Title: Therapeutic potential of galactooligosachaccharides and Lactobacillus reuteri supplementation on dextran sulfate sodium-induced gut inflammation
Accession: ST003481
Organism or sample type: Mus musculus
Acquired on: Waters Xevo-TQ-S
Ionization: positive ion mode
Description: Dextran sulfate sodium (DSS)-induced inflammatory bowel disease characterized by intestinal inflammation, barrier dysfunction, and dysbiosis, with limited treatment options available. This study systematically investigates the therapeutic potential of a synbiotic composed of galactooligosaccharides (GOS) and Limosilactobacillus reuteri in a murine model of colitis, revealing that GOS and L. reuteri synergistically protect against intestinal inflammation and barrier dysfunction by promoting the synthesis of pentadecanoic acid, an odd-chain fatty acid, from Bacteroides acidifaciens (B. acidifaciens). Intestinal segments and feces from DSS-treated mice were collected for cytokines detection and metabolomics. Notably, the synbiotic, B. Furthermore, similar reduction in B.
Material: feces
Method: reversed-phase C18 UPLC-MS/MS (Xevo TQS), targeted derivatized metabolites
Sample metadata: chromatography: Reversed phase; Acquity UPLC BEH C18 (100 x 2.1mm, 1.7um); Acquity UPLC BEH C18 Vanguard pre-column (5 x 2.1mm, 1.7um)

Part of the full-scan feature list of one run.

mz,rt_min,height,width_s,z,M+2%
384.200,4.85,2.0e4,2,-,-
287.800,4.86,1.1e6,4,-,-
408.030,4.86,4.7e4,5,-,-
381.200,4.87,1.1e4,6,-,-
446.200,4.93,2.7e4,2,-,-
131.900,4.97,1.7e4,4,-,-
560.200,5.01,4.2e4,2,-,-
446.200,5.01,3.4e4,2,-,-
343.100,5.03,6.9e3,4,-,-
381.200,5.04,5.4e4,4,-,-
405.100,5.06,4.1e3,2,-,-
320.030,5.09,3.1e5,2,-,-
546.200,5.10,2.0e5,3,-,-
408.030,5.10,1.9e5,4,-,-
131.900,5.10,1.4e4,2,-,-
405.100,5.10,1.3e4,4,-,-
384.200,5.12,2.0e4,6,-,-
315.100,5.12,2.4e3,1,-,-
287.800,5.15,1.6e4,2,-,-
446.200,5.17,7.0e4,3,-,-
381.200,5.18,3.7e4,4,-,-
546.200,5.19,1.2e4,2,-,-
405.100,5.21,4.0e4,2,-,-
287.800,5.27,8.0e5,4,-,-
560.200,5.27,1.1e5,2,-,-
315.100,5.28,2.1e4,2,-,-
384.200,5.29,1.1e7,3,-,-
446.200,5.29,4.1e4,4,-,-
131.900,5.29,6.1e3,3,-,-
315.100,5.33,1.5e4,4,-,-
405.100,5.34,1.1e4,3,-,-
546.200,5.34,1.9e4,1,-,-
381.200,5.36,6.1e4,8,-,-
131.900,5.37,8.9e3,1,-,-
560.200,5.38,1.5e4,1,-,-
343.100,5.40,2.8e4,2,-,-
131.900,5.43,9.9e3,2,-,-
408.030,5.43,9.7e4,3,-,-
446.200,5.45,3.3e4,2,-,-
546.200,5.45,2.5e4,2,-,-
